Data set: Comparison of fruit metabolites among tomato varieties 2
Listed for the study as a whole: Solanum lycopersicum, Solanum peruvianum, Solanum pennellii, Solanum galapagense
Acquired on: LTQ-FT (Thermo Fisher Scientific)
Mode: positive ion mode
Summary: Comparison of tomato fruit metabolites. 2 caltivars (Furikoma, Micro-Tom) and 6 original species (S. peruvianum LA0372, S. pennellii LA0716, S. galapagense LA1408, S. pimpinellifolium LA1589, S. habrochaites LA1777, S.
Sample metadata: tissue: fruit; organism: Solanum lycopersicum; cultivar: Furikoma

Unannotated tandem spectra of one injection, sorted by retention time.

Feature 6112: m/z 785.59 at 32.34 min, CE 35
388.60 ... 18
406.00 ... 7
503.35 ... 25
504.24 ... 20
505.53 ... 29
520.61 ... 100
521.48 ... 14
522.56 ... 13
529.29 ... 20
548.41 ... 71
553.68 ... 32
593.05 ... 11
611.40 ... 5
631.52 ... 4
643.28 ... 5
644.22 ... 22
671.31 ... 25
671.93 ... 19
683.80 ... 25
687.66 ... 9
703.49 ... 11
729.26 ... 10
749.00 ... 9
765.41 ... 29
767.31 ... 24

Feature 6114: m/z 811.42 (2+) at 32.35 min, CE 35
308.33 ... 4
438.98 ... 2
457.30 ... 2
538.22 ... 2
665.79 ... 2
666.51 ... 18
680.24 ... 60
680.97 ... 18
722.81 ... 12
723.44 ... 6
728.13 ... 8
736.76 ... 100
737.48 ... 38
788.50 ... 31
793.15 ... 4
793.99 ... 10
801.88 ... 3
994.38 ... 3
995.45 ... 5
1065.41 ... 5
1066.50 ... 7
1164.55 ... 9
1165.57 ... 24
1166.60 ... 6
1221.50 ... 4
1222.55 ... 9
1223.56 ... 3
1359.55 ... 2

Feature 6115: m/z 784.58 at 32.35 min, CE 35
307.54 ... 3
441.30 ... 7
455.54 ... 4
456.45 ... 12
459.29 ... 7
502.37 ... 88
504.18 ... 56
520.29 ... 100
522.20 ... 27
526.07 ... 6
559.23 ... 12
591.83 ... 11
599.46 ... 22
601.67 ... 21
632.20 ... 3
643.32 ... 26
646.72 ... 10
686.64 ... 22
702.08 ... 32
715.81 ... 26
723.53 ... 6
728.43 ... 3
733.46 ... 9
753.80 ... 24
767.25 ... 17
769.98 ... 9

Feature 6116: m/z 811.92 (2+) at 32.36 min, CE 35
308.12 ... 2
666.60 ... 13
667.49 ... 3
671.48 ... 2
672.35 ... 2
680.62 ... 46
681.45 ... 8
722.60 ... 3
723.52 ... 11
728.55 ... 4
737.19 ... 100
738.03 ... 17
788.87 ... 18
789.48 ... 4
794.46 ... 7
802.83 ... 5
994.33 ... 2
995.45 ... 3
1065.47 ... 2
1066.52 ... 6
1067.57 ... 5
1164.44 ... 4
1165.52 ... 8
1166.46 ... 13
1167.54 ... 4
1222.57 ... 4
1223.55 ... 5
1224.65 ... 2

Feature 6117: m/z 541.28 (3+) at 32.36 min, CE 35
405.01 ... 2
456.09 ... 3
474.64 ... 1
475.55 ... 1
482.14 ... 4
484.12 ... 2
491.36 ... 23
492.01 ... 1
497.86 ... 10
509.73 ... 13
510.48 ... 1
520.05 ... 1
524.55 ... 1
525.66 ... 13
533.86 ... 1
582.74 ... 6
626.20 ... 3
627.21 ... 2
680.08 ... 10
681.14 ... 1
736.30 ... 85
736.95 ... 100
737.90 ... 2
738.62 ... 1
808.35 ... 1
812.21 ... 1

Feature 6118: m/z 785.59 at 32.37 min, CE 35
455.50 ... 62
501.17 ... 15
502.45 ... 23
504.38 ... 9
505.49 ... 32
521.55 ... 18
522.38 ... 7
548.26 ... 8
553.39 ... 56
561.61 ... 25
573.23 ... 9
575.49 ... 19
594.64 ... 100
602.19 ... 7
612.48 ... 18
623.34 ... 29
644.46 ... 70
664.53 ... 15
672.55 ... 14
713.38 ... 21
730.80 ... 12
748.78 ... 8
758.57 ... 11
767.34 ... 8
775.91 ... 54

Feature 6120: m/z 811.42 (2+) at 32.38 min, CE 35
308.28 ... 2
439.34 ... 2
665.81 ... 3
666.51 ... 12
680.25 ... 39
680.98 ... 12
722.97 ... 17
727.81 ... 3
728.48 ... 2
736.29 ... 12
737.05 ... 100
781.36 ... 2
788.54 ... 22
789.50 ... 2
793.66 ... 8
794.45 ... 5
801.88 ... 4
994.30 ... 2
995.42 ... 2
1065.50 ... 4
1066.46 ... 9
1067.50 ... 2
1164.48 ... 8
1165.49 ... 18
1166.45 ... 5
1221.54 ... 2
1222.53 ... 6
1223.58 ... 2

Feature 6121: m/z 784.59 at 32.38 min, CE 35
376.13 ... 22
391.29 ... 11
478.43 ... 17
502.47 ... 92
504.37 ... 57
520.39 ... 85
522.26 ... 79
535.65 ... 25
573.59 ... 20
592.62 ... 31
638.88 ... 34
643.45 ... 97
649.75 ... 9
701.94 ... 6
740.18 ... 16
748.21 ... 12
752.11 ... 100
752.78 ... 8
766.14 ... 26
767.39 ... 27

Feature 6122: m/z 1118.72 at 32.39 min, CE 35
715.73 ... 41
956.56 ... 21
1057.37 ... 41
1091.46 ... 34
1099.59 ... 49
1100.45 ... 100
1105.11 ... 81

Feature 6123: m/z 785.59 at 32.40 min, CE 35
310.20 ... 37
343.31 ... 15
397.47 ... 37
457.39 ... 22
461.37 ... 40
487.40 ... 31
502.17 ... 59
503.37 ... 20
504.36 ... 52
521.59 ... 57
522.31 ... 21
553.86 ... 100
644.60 ... 45
652.17 ... 26
669.80 ... 13
688.37 ... 25
722.88 ... 15
753.23 ... 56
759.46 ... 28
767.28 ... 48

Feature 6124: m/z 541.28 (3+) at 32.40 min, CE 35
456.19 ... 1
482.08 ... 1
491.34 ... 13
497.71 ... 3
509.66 ... 9
525.65 ... 6
582.71 ... 2
626.36 ... 2
679.99 ... 4
736.51 ... 100
737.42 ... 4

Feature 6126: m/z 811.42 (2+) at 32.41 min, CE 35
308.21 ... 3
456.23 ... 2
538.49 ... 2
665.77 ... 3
666.50 ... 13
667.38 ... 2
680.27 ... 44
681.03 ... 16
722.79 ... 12
723.67 ... 3
728.06 ... 6
736.77 ... 100
737.50 ... 35
780.50 ... 2
788.54 ... 21
793.60 ... 10
794.56 ... 4
802.20 ... 5
994.40 ... 2
995.34 ... 5
1065.49 ... 5
1066.52 ... 6
1164.57 ... 6
1165.53 ... 17
1166.48 ... 4
1221.64 ... 5
1222.55 ... 8
1223.69 ... 2
